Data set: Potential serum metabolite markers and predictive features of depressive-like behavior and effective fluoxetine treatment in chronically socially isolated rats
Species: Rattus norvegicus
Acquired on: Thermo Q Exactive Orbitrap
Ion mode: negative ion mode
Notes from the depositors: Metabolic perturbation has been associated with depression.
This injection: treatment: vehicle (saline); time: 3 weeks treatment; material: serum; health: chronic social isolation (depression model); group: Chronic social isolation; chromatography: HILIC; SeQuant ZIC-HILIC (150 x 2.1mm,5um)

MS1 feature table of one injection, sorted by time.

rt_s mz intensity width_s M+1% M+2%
127 146.967 6.2e4 19 - -
127 260.060 4.2e4 13 - -
127 220.065 3.1e4 10 - -
127 291.033 2.8e4 19 - -
127 187.062 1.9e4 52 - -
127 237.080 1.7e4 26 - -
127 182.875 1.7e4 23 - -
130 250.072 2.1e5 10 11 -
130 387.202 8.2e4 13 - -
130 89.038 3.1e4 39 - -
130 341.033 2.4e4 16 - -
130 277.129 2.0e4 13 - -
130 191.011 1.1e4 46 - -
130 248.922 8.3e3 32 - -
134 190.036 3.0e5 10 - -
134 74.025 1.8e5 13 - -
134 158.902 7.7e4 13 - -
134 361.150 6.1e4 10 - -
134 248.060 4.5e4 13 - -
134 155.908 3.3e4 13 - -
134 162.024 3.0e4 16 - -
134 206.855 2.5e4 13 - -
134 249.080 2.3e4 13 - -
134 142.954 1.8e4 13 - -
134 320.117 1.7e4 20 - -
134 183.849 1.7e4 16 - -
134 110.001 1.7e4 59 - -
134 251.023 1.6e4 13 - -
134 84.991 1.4e4 69 - -
134 118.017 9.8e3 23 - -
134 261.043 9.6e3 19 - -
137 96.961 1.7e5 13 - -
137 287.836 1.5e5 10 - -
137 144.031 7.3e4 16 - -
137 333.155 5.2e4 20 - -
137 423.039 4.3e4 13 - -
137 213.044 2.9e4 26 - -
137 149.025 2.6e4 16 - -
137 89.043 2.5e4 42 - -
137 126.021 1.7e4 82 - -
